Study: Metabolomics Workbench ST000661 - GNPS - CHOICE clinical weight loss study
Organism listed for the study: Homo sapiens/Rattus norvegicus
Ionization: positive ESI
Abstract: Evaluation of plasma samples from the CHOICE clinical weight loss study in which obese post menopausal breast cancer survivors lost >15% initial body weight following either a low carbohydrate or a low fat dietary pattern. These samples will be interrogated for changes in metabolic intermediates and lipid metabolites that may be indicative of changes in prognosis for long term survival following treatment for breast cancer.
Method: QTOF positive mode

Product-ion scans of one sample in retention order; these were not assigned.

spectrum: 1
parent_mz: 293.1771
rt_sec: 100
peak_mz: [56.972,71.953,95.019,98.978,119.016,124.993,146.876,148.891,167.033,191.184,232.983,256.961,276.127,293.179]
height: [25,8,9,15,10,10,57,121,8,17,133,36,15,999]

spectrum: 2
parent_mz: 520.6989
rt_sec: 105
peak_mz: [86.104,104.107,184.078,461.254,467.415,502.393]
height: [99,73,581,958,77,999]

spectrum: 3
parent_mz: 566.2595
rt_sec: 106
peak_mz: [195.036,371.055,372.060,372.233,566.263]
height: [77,115,174,999,58]

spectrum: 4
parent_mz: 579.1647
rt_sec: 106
peak_mz: [117.011,223.056,279.115,335.177,523.136,549.161,579.168]
height: [101,25,66,58,22,522,999]

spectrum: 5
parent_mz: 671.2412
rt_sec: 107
peak_mz: [116.969,195.036,671.247]
height: [116,999,374]

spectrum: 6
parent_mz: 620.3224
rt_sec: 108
peak_mz: [104.109,184.075,321.214,321.227,445.203,457.198,501.224,504.280,504.312,558.162,560.203,560.301,561.297,620.322]
height: [47,38,15,9,47,65,60,73,9,12,57,159,30,999]

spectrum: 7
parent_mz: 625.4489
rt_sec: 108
peak_mz: [104.110,116.970,184.075,195.034,237.085,431.104,528.325,543.175,583.195,625.451]
height: [188,71,66,171,176,51,37,76,118,999]

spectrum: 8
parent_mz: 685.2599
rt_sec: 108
peak_mz: [116.969,195.036,491.227,491.371,685.257]
height: [129,999,49,55,353]

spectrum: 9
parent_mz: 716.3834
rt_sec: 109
peak_mz: [184.074,504.347,522.357,716.380]
height: [106,61,999,163]

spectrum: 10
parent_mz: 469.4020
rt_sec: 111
peak_mz: [133.101,263.238,301.300,327.274,349.356,387.355,389.341,397.343,405.375,415.358,433.369,451.380,452.361,467.856]
height: [64,108,77,108,78,54,55,85,150,657,999,241,59,60]

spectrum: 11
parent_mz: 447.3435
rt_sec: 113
peak_mz: [81.072,116.971,136.929,195.035,195.050,253.088,327.226,389.060,429.348,429.361,447.342]
height: [85,153,83,999,198,628,513,466,98,293,999]

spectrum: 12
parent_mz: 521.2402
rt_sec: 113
peak_mz: [104.109,147.022,195.040,213.054,259.013,319.186,427.011,461.207,465.179]
height: [47,65,214,201,280,41,142,148,999]

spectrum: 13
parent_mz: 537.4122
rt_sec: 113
peak_mz: [229.003,339.251,343.193,408.140,436.170,436.187,477.185,520.406,537.419]
height: [121,41,86,45,95,84,999,89,428]

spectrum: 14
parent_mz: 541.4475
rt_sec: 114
peak_mz: [163.112,184.075,219.174,281.246,317.262,393.168,469.406,481.179,481.193,483.371,505.428,523.441,524.293,541.453]
height: [76,74,999,46,43,127,99,53,60,204,86,606,63,128]

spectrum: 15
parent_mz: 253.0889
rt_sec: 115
peak_mz: [59.065,114.953,116.969,134.980,195.036,253.089]
height: [428,64,909,64,999,81]

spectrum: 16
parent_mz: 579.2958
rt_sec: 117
peak_mz: [59.063,83.052,184.068,195.031,279.117,309.039,391.010,409.111,409.131,519.173,519.242,523.097,577.353,579.300]
height: [180,10,116,45,18,37,42,86,43,231,49,49,26,999]

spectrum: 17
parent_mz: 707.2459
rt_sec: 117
peak_mz: [217.017,324.908,427.011,457.151,513.214,707.248]
height: [87,55,446,999,464,921]

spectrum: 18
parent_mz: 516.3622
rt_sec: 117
peak_mz: [104.108,125.003,131.009,161.019,166.065,184.074,327.297,413.263,457.287,516.363]
height: [69,30,24,48,25,155,103,53,429,999]

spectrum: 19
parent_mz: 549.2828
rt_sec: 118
peak_mz: [59.065,105.116,184.074,229.002,435.166,489.241,490.238,490.259,493.279,531.333,531.370,547.517,547.545,549.288]
height: [178,27,45,16,37,16,34,24,32,17,12,17,25,999]

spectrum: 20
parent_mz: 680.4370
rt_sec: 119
peak_mz: [104.108,184.069,203.006,445.196,473.271,540.318,548.331,591.178,591.190,603.175,620.207,620.295]
height: [97,101,41,91,56,999,121,105,63,64,64,172]

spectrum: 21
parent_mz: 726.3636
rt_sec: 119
peak_mz: [473.262,532.337,726.373]
height: [219,999,132]

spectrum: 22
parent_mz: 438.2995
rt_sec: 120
peak_mz: [155.013,195.042,231.004,266.292,284.292,319.202,395.265,420.293,438.295]
height: [15,33,36,354,101,21,107,74,999]

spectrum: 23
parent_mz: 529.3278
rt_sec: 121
peak_mz: [86.097,104.109,162.947,184.075,286.944,316.950,346.016,445.202,492.271,492.349,499.796,499.819,527.691,529.333]
height: [43,114,58,56,33,103,27,61,43,264,27,32,44,999]

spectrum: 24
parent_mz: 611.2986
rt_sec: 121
peak_mz: [104.110,285.016,355.070,417.208,445.185,445.194,611.299]
height: [132,75,28,121,93,156,999]

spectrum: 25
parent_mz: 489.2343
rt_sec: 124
peak_mz: [147.021,321.028,377.092,433.154]
height: [178,473,999,384]

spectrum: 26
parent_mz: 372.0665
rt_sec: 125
peak_mz: [73.049,116.968,119.988,195.035,196.041,232.979,356.076,372.063]
height: [46,279,89,393,209,124,205,999]

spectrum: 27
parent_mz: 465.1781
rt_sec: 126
peak_mz: [113.007,147.022,165.031,195.041,213.051,223.064,225.073,259.016,283.072,465.179]
height: [91,78,82,377,187,32,96,275,179,999]

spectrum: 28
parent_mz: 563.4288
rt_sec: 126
peak_mz: [74.096,195.036,247.166,283.185,339.249,369.043,369.208,371.049,377.086,433.166,503.197,503.269,505.181,563.429]
height: [17,26,26,30,198,19,96,19,19,16,17,22,17,999]

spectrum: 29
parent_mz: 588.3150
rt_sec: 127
peak_mz: [100.113,116.967,139.991,195.038,200.044,377.093,394.037,394.070,394.083,433.154,472.108,528.200,532.124,588.322]
height: [108,29,14,58,36,24,16,27,24,270,107,19,208,999]

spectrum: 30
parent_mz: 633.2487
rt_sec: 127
peak_mz: [299.139,301.120,327.137,555.147,556.153,571.192,573.065,573.177]
height: [999,401,104,907,681,230,553,277]

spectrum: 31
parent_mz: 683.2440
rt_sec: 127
peak_mz: [116.969,195.036,683.244]
height: [101,999,662]

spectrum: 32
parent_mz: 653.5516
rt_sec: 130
peak_mz: [59.064,184.073,185.075,195.040,217.016,459.241,459.346,593.209,593.269,593.328,635.395,653.546]
height: [169,107,25,29,43,27,76,61,30,10,42,999]

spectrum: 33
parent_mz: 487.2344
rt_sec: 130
peak_mz: [146.875,148.889,151.052,217.098,232.980,235.112,281.071,324.906,427.013,445.028,487.240]
height: [115,55,67,256,111,358,350,179,999,125,936]

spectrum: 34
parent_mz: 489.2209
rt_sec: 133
peak_mz: [146.875,147.021,148.887,190.937,231.075,232.982,251.001,294.996,295.195,321.030,377.089,429.151,433.147,489.223]
height: [70,23,112,19,21,417,59,86,32,53,191,19,39,999]

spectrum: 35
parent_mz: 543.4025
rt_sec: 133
peak_mz: [86.101,104.106,162.943,181.025,217.025,240.112,287.948,473.149,483.206,506.351,543.402]
height: [7,40,9,10,48,33,24,94,47,49,999]

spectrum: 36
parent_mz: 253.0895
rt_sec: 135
peak_mz: [59.064,116.969,134.980,195.036,253.091]
height: [385,834,72,999,72]

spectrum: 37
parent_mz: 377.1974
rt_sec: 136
peak_mz: [295.195,313.207,377.198]
height: [999,102,64]

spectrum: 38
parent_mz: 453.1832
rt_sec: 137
peak_mz: [217.017,217.028,259.066,295.200,453.182]
height: [165,55,785,144,999]

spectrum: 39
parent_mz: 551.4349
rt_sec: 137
peak_mz: [232.984,294.245,295.194,295.226,313.205,490.226,491.228,497.396,509.234,551.441]
height: [74,42,999,69,114,107,418,54,55,580]

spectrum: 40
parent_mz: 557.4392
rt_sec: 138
peak_mz: [161.131,429.256,437.206,453.217,456.152,471.219,497.133,498.302,539.442]
height: [46,716,112,567,383,78,160,240,999]

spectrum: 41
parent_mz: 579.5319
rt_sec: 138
peak_mz: [59.064,59.071,139.110,184.078,195.039,281.244,301.206,355.424,385.221,453.186,543.476,561.380,561.480,579.536]
height: [112,75,86,280,68,122,338,183,358,207,170,288,963,999]

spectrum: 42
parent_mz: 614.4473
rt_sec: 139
peak_mz: [542.284,573.414]
height: [109,999]

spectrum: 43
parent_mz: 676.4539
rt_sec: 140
peak_mz: [184.073,557.171,616.179,676.453]
height: [252,38,376,999]

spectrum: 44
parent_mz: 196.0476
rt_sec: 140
peak_mz: [88.940,89.944,113.952,114.955,115.955,116.968,117.972,134.977,153.991,154.977]
height: [218,56,160,90,104,999,881,50,49,156]

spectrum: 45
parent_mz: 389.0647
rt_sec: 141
peak_mz: [116.968,134.978,195.036,371.055,389.065]
height: [391,47,999,153,53]

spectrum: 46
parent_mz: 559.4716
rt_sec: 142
peak_mz: [59.068,104.110,125.003,166.066,184.072,305.247,541.457,559.476]
height: [17,17,28,11,222,10,65,999]

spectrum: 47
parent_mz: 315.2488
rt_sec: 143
peak_mz: [69.072,121.099,139.111,157.124,185.117,241.178,280.237,298.241,315.251]
height: [42,83,379,94,374,311,42,86,999]

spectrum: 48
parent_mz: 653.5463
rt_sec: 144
peak_mz: [59.064,59.080,104.107,184.071,185.078,217.026,337.203,459.230,459.344,546.344,546.386,636.290,636.342,653.549]
height: [173,24,8,44,20,16,14,72,58,9,35,72,37,999]

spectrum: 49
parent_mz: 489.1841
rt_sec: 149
peak_mz: [146.873,206.934,294.994,319.198,321.213,377.087,393.100,411.125,429.014,429.123,448.080,471.169,471.194,489.186]
height: [93,55,860,92,591,50,170,234,106,106,82,56,56,999]

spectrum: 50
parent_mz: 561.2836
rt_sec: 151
peak_mz: [59.064,459.219,459.233,479.198,501.249,520.267,561.286]
height: [169,164,36,37,38,58,999]

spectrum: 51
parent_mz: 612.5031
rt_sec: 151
peak_mz: [263.242,279.232,293.269,297.243,405.371,421.369,435.350,523.455,552.372,559.477,577.479,594.334,595.492,595.512]
height: [121,50,51,69,251,61,323,91,70,452,999,97,418,317]

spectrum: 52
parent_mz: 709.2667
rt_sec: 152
peak_mz: [232.982,324.908,427.012,445.019,709.270]
height: [52,132,999,114,966]

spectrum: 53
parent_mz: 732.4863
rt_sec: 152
peak_mz: [195.037,448.994,449.999,467.383,489.358,549.417,613.351,672.376,672.410,672.443,673.394,673.416,691.418,732.479]
height: [15,153,65,32,143,54,70,38,57,29,146,59,16,999]

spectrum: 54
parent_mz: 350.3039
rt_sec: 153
peak_mz: [309.210,327.221,350.300]
height: [999,186,337]

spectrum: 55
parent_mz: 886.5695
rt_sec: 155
peak_mz: [250.109,321.212,637.330,659.285,659.311,660.293,668.396,766.274,856.396,868.389,886.560]
height: [29,38,34,156,35,82,349,63,27,67,999]

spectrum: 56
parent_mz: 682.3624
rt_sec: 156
peak_mz: [525.178,581.242,637.305,682.363]
height: [26,120,233,999]

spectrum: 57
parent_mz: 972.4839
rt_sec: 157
peak_mz: [581.242,637.306,654.332,972.483]
height: [152,999,254,191]

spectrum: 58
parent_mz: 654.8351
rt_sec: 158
peak_mz: [337.023,393.086,525.180,581.243,582.247,637.305,638.309]
height: [53,49,137,522,71,999,232]

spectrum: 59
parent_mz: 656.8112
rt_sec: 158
peak_mz: [393.092,525.182,527.184,581.241,582.246,583.252,637.306,639.310,656.817]
height: [42,95,44,271,105,294,604,999,87]

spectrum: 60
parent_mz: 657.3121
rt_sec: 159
peak_mz: [528.185,581.240,582.251,583.248,584.252,637.308,638.309,639.314,640.315]
height: [64,103,94,126,340,226,206,97,999]

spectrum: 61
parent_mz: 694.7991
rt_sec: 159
peak_mz: [407.262,525.183,579.535,581.247,634.442,637.312,656.285,686.294,686.305]
height: [67,114,999,298,83,298,64,65,43]

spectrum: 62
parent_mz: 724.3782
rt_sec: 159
peak_mz: [88.077,441.985,581.239,637.290,637.310,724.375]
height: [127,24,36,28,90,999]

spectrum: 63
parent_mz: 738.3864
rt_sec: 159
peak_mz: [102.092,102.130,473.038,487.107,581.239,624.105,637.301,637.325,659.290,659.306,717.784,738.393]
height: [125,32,31,31,307,27,542,176,22,27,29,999]

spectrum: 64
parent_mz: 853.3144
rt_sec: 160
peak_mz: [217.018,659.285,853.319]
height: [372,858,999]

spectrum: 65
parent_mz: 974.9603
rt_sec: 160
peak_mz: [581.243,637.305,638.309,639.309,654.331,659.288,966.444,974.959]
height: [186,999,66,74,129,733,59,836]

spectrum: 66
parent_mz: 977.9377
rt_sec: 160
peak_mz: [659.288,660.293,977.942]
height: [740,392,999]

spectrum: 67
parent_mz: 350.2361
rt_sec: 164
peak_mz: [308.171,309.211,327.222]
height: [79,999,177]

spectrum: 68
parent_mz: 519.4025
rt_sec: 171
peak_mz: [154.148,195.040,239.155,239.166,303.237,325.270,325.284,377.095,414.989,519.401]
height: [13,15,17,94,56,149,39,21,44,999]

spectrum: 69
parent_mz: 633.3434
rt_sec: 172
peak_mz: [59.074,195.037,301.123,498.158,633.336]
height: [18,84,21,313,999]

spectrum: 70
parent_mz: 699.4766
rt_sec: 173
peak_mz: [219.171,231.171,601.517,638.282,639.321,639.351,641.463,699.480]
height: [673,586,227,156,858,156,234,999]

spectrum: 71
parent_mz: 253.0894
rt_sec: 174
peak_mz: [59.064,116.969,134.980,195.036,253.090]
height: [407,829,67,999,93]

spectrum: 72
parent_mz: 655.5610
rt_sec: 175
peak_mz: [59.064,59.070,195.034,375.172,444.339,462.364,526.180,581.240,582.257,638.305,655.564]
height: [68,70,25,68,247,25,71,42,191,489,999]

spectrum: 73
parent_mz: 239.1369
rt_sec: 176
peak_mz: [59.053,84.079,105.046,110.024,127.051,128.033,155.049,163.076,197.098,197.151,239.140]
height: [62,25,111,28,91,92,252,276,133,76,999]

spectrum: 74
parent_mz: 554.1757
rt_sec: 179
peak_mz: [73.049,207.033,223.061,266.997,281.052,285.011,297.077,343.339,355.071,371.102,554.181]
height: [48,55,327,266,463,45,102,49,794,999,174]

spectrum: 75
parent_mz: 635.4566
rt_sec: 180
peak_mz: [337.206,355.218,373.222,635.458]
height: [28,195,20,999]

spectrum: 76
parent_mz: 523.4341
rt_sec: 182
peak_mz: [95.084,184.072,196.044,423.344,445.293,451.396,469.397,469.415,487.413,505.412,505.436,506.423]
height: [72,826,413,304,623,314,999,559,448,498,995,830]

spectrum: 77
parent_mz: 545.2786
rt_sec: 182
peak_mz: [165.034,183.041,229.004,379.109,435.172,545.281]
height: [55,174,478,233,999,394]

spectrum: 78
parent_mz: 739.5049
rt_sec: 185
peak_mz: [170.054,195.060,219.173,521.339,545.412,679.409,679.435,739.500]
height: [34,16,72,45,37,154,10,999]

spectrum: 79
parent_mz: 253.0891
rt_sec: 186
peak_mz: [59.064,116.969,134.979,195.036,253.089]
height: [415,774,64,999,90]

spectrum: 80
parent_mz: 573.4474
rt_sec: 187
peak_mz: [116.968,134.979,195.037,411.047,532.236,555.457,573.452]
height: [146,41,687,58,137,34,999]

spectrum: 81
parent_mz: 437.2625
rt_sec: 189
peak_mz: [59.067,59.077,201.045,437.262]
height: [217,28,208,999]

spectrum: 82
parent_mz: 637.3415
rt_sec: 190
peak_mz: [232.981,293.005,325.031,337.030,442.984,443.243,503.237,517.255,525.161,576.986,577.273,577.325,581.242,619.013]
height: [290,122,164,51,135,49,795,240,47,63,999,49,336,149]

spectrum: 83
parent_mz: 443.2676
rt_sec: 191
peak_mz: [309.211,323.228,327.222,383.246,443.269]
height: [999,110,120,122,973]

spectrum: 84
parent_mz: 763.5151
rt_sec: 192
peak_mz: [309.210,327.218,383.244,401.257,419.222,475.297,635.491,653.502,727.540,763.513]
height: [179,15,78,81,89,25,135,181,291,999]

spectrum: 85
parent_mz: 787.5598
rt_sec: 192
peak_mz: [309.210,383.247,401.263,443.269,635.494,653.503,727.542,787.561]
height: [311,110,46,999,92,98,313,904]

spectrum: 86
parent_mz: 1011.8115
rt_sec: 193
peak_mz: [309.211,667.519,727.542,1011.814]
height: [65,982,115,999]

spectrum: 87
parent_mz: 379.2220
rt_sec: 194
peak_mz: [55.059,57.078,71.089,71.100,101.059,113.135,149.023,149.035,195.035,217.018,338.205]
height: [67,69,144,77,217,145,999,149,63,67,759]

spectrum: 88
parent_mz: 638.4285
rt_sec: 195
peak_mz: [59.064,59.077,232.986,326.038,337.037,427.007,444.268,503.247,504.249,517.249,518.258,526.175,578.253,638.433]
height: [214,50,99,45,23,38,13,70,42,42,198,28,30,999]

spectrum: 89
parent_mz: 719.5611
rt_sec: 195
peak_mz: [184.067,525.396,598.450,719.560]
height: [147,266,59,999]

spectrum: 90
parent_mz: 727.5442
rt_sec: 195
peak_mz: [309.210,323.227,383.251,441.982,443.266,667.519,727.542]
height: [190,106,59,61,99,999,186]

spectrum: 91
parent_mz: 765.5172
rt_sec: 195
peak_mz: [705.465,765.522]
height: [999,104]
